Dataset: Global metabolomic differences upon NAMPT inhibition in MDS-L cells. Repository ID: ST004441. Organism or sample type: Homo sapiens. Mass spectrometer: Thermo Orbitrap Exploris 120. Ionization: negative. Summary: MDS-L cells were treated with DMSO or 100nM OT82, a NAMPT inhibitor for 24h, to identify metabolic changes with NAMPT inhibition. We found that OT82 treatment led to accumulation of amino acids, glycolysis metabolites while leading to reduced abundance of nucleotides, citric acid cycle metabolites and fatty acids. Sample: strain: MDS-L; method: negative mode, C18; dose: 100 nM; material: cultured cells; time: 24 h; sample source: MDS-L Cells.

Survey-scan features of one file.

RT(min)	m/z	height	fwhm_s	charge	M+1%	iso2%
2.77	313.175	2.7e4	4	-	-	-
2.77	241.145	2.6e4	3	-	-	-
2.77	163.040	6.8e4	5	-	-	-
2.77	360.193	4.4e4	1	-	-	-
2.77	275.114	3.8e4	5	-	-	-
2.77	221.801	3.2e4	3	-	-	-
2.77	369.301	3.0e4	3	-	-	-
2.77	221.067	3.0e4	4	-	-	-
2.78	180.034	1.7e5	18	-	-	-
2.78	231.051	5.1e4	8	-	-	-
2.78	711.479	3.5e4	3	-	-	-
2.78	79.018	3.2e4	2	-	-	-
2.78	495.318	3.1e4	4	-	-	-
2.78	137.941	3.1e4	2	-	-	-
2.78	116.946	2.9e4	2	-	-	-
2.78	116.905	2.6e4	8	-	-	-
2.78	579.357	4.9e4	4	-	-	-
2.78	185.045	3.5e4	2	-	-	-
2.78	395.293	3.4e4	2	-	-	-
2.78	241.072	7.6e4	8	-	-	-
2.78	313.238	4.5e4	2	-	-	-
2.78	207.012	4.4e4	6	-	-	-
2.78	117.020	4.0e4	11	-	-	-
2.78	223.798	3.8e4	7	-	-	-
2.78	165.056	3.5e4	5	-	-	-
2.78	433.335	3.3e4	2	-	-	-
2.78	303.145	3.0e4	3	-	-	-
2.78	255.196	3.0e4	3	-	-	-
2.78	211.061	2.8e4	2	-	-	-
2.78	250.145	2.6e4	2	-	-	-
2.79	137.024	4.5e4	10	-	-	-
2.79	288.778	4.3e4	21	-	-	-
2.79	129.976	3.9e4	5	-	-	-
2.79	329.249	3.9e4	2	-	-	-
2.79	249.153	3.6e4	13	-	-	-
2.79	671.351	3.3e4	2	-	-	-
2.79	538.387	3.1e4	8	-	-	-
2.79	157.872	2.9e4	5	-	-	-
2.79	609.528	9.6e4	2	1	50	-
2.79	411.348	6.7e4	2	-	-	-
2.79	369.267	3.9e4	2	-	-	-
2.79	229.145	3.8e4	3	-	-	-
2.79	571.326	3.1e4	5	-	-	-
2.80	239.060	1.2e5	2	-	-	-
2.80	836.538	9.2e4	17	1	34	-
2.80	313.078	4.6e4	2	-	-	-
2.80	515.282	4.1e4	5	-	-	-
2.80	321.244	3.3e4	2	-	-	-
2.80	680.549	2.8e4	2	-	-	-
2.80	739.511	2.8e4	5	-	-	-
2.80	287.150	2.7e4	3	-	-	-
2.80	194.049	8.8e4	9	-	-	-
2.80	373.297	7.1e4	11	-	-	-
2.80	223.028	5.8e4	3	-	-	-
2.80	80.002	4.8e4	17	-	-	-
2.80	789.548	4.7e4	10	-	-	-
2.80	538.377	4.4e4	4	-	-	-
2.80	552.365	4.4e4	3	-	-	-
2.80	145.087	4.1e4	2	-	-	-
2.80	299.114	3.8e4	3	-	-	-
2.80	513.365	3.7e4	4	-	-	-
2.80	720.498	3.7e4	2	-	-	-
2.80	130.957	3.3e4	5	-	-	-
2.80	257.067	3.3e4	2	-	-	-
2.80	547.422	2.8e4	5	-	-	-
2.80	143.108	2.8e4	2	-	-	-
2.80	173.118	2.7e4	4	-	-	-
2.80	393.171	2.7e4	5	-	-	-
2.81	337.205	1.4e5	4	-	-	-
2.81	377.299	8.8e4	8	-	-	-
2.81	257.139	6.4e4	5	-	-	-
2.81	408.269	5.3e4	3	-	-	-
2.81	248.973	5.2e4	14	-	-	-
2.81	487.268	4.0e4	3	-	-	-
2.81	183.066	3.5e4	5	-	-	-
2.81	563.248	3.0e4	7	-	-	-
2.81	347.171	2.8e4	2	-	-	-
2.81	330.292	3.9e4	9	-	-	-
2.81	687.578	3.3e4	6	-	-	-
2.81	220.968	2.9e4	3	-	-	-
2.82	74.025	4.1e4	8	-	-	-
2.82	185.044	4.0e4	4	-	-	-
2.82	116.908	3.1e4	2	-	-	-
2.82	315.109	3.1e4	6	-	-	-
2.82	211.134	2.9e4	3	-	-	-
2.82	571.513	3.3e5	3	1	42	11
2.82	323.220	1.0e5	2	-	-	-
2.82	715.610	3.6e4	2	-	-	-
2.82	405.286	3.5e4	3	-	-	-
2.82	481.302	3.5e4	2	-	-	-
2.82	116.944	2.8e4	3	-	-	-
2.82	126.936	7.9e4	2	-	-	-
2.82	122.976	4.4e4	13	-	-	-
2.82	671.297	4.2e4	9	-	-	-
2.82	701.540	3.8e4	4	-	-	-
2.82	227.074	3.7e4	13	-	-	-
2.82	269.212	3.6e4	8	-	-	-
2.82	211.060	3.5e4	7	-	-	-
2.82	466.310	3.2e4	3	-	-	-
2.82	182.989	2.7e4	3	-	-	-
2.83	127.001	3.6e5	6	-	-	-
2.83	429.213	6.3e4	9	-	-	-
2.83	392.284	4.5e4	1	-	-	-
2.83	146.962	4.5e4	18	-	-	-
2.83	128.942	4.3e4	16	-	-	-
2.83	180.957	3.5e4	3	-	-	-
2.83	269.103	3.5e4	4	-	-	-
2.83	912.569	2.9e4	3	-	-	-
2.83	159.919	2.9e4	2	-	-	-
2.83	112.999	3.3e4	8	-	-	-
2.84	78.959	4.1e4	4	-	-	-
2.84	595.371	3.8e4	7	-	-	-
2.84	129.976	3.6e4	5	-	-	-
2.84	225.113	3.6e4	3	-	-	-
2.84	138.020	3.5e4	3	-	-	-
2.84	206.960	3.1e4	7	-	-	-
2.84	197.082	2.7e4	3	-	-	-
2.84	94.981	1.6e5	60	-	-	-
2.84	329.161	3.2e4	8	-	-	-
2.84	137.941	2.8e4	4	-	-	-
2.84	510.262	2.7e4	2	-	-	-
2.85	109.016	2.9e4	3	-	-	-
2.85	231.124	2.9e4	2	-	-	-
2.85	299.259	1.1e5	2	-	-	-
2.85	156.912	6.3e4	18	-	-	-
2.85	299.114	3.7e4	11	-	-	-
2.86	365.247	1.8e5	2	1	21	-
2.86	310.178	8.4e4	5	-	-	-
2.86	369.268	3.9e4	6	-	-	-
2.86	83.050	3.8e4	7	-	-	-
2.86	237.099	3.7e4	6	-	-	-
2.86	211.988	3.6e4	4	-	-	-
2.86	765.527	3.3e4	2	-	-	-
2.86	536.406	5.1e4	10	-	-	-
2.86	176.884	5.1e4	3	-	-	-
2.86	171.831	3.8e4	4	-	-	-
2.86	229.145	3.8e4	9	-	-	-
2.86	79.018	3.5e4	4	-	-	-
2.86	143.021	3.4e4	1	-	-	-
2.86	79.030	3.1e4	5	-	-	-
2.86	122.024	3.0e4	6	-	-	-
2.87	715.610	4.9e4	1	-	-	-
2.87	116.946	2.5e4	2	-	-	-
2.87	305.249	7.3e4	2	-	-	-
2.87	87.045	3.4e4	6	-	-	-
2.87	71.014	3.3e4	4	-	-	-
2.87	158.912	3.6e4	9	-	-	-
2.88	819.595	4.0e4	18	-	-	-
2.88	287.150	3.6e4	4	-	-	-
2.88	121.039	2.9e4	2	-	-	-
2.88	116.950	2.6e4	5	-	-	-
2.88	446.170	5.5e4	4	-	-	-
2.88	136.991	4.7e4	15	-	-	-
2.88	789.548	3.5e4	2	-	-	-
2.88	911.565	3.5e4	2	-	-	-
2.88	524.277	3.4e4	1	-	-	-
2.88	201.040	3.2e4	5	-	-	-
2.88	481.302	2.7e4	2	-	-	-
2.88	158.082	2.5e4	3	-	-	-
2.89	135.971	1.0e5	9	-	-	-
2.89	459.351	7.1e4	6	-	-	-
2.89	103.957	3.8e4	9	-	-	-
2.89	247.082	3.3e4	5	-	-	-
2.89	469.293	3.1e4	4	-	-	-
2.89	275.150	3.0e4	6	-	-	-
2.89	285.207	2.5e4	4	-	-	-
2.89	185.045	5.0e4	5	-	-	-
2.89	211.134	3.1e4	3	-	-	-
2.89	257.067	3.0e4	4	-	-	-
2.89	162.866	2.5e4	3	-	-	-
2.89	313.129	2.5e4	3	-	-	-
2.90	99.926	2.8e5	12	-	-	-
2.90	305.023	4.1e4	5	-	-	-
2.90	199.170	3.7e4	12	-	-	-
2.90	245.139	3.6e4	2	-	-	-
2.90	220.968	3.3e4	3	-	-	-
2.90	116.963	3.1e4	8	-	-	-
2.90	303.145	3.0e4	4	-	-	-
2.90	513.366	2.7e4	3	-	-	-
2.90	285.134	2.7e4	6	-	-	-
2.90	258.864	2.6e4	5	-	-	-
2.90	125.061	2.6e4	2	-	-	-
2.90	143.108	2.5e4	2	-	-	-
2.90	127.001	3.6e5	1	-	-	-
2.90	248.582	1.1e5	2	-	-	-
2.90	95.952	4.3e4	8	-	-	-
2.90	183.066	3.8e4	4	-	-	-
2.90	116.952	2.6e4	4	-	-	-
2.91	79.030	3.3e4	3	-	-	-
2.91	327.254	3.2e4	2	-	-	-
2.91	180.957	2.7e4	1	-	-	-
2.91	381.337	6.5e4	2	-	-	-
2.91	789.548	4.0e4	6	-	-	-
2.91	145.027	3.5e4	4	-	-	-
2.91	739.512	2.7e4	4	-	-	-
2.92	422.328	4.0e4	7	-	-	-
2.92	115.004	4.0e4	12	-	-	-
2.92	289.129	3.6e4	17	-	-	-
2.92	269.212	3.6e4	6	-	-	-
2.92	527.253	3.4e4	8	-	-	-
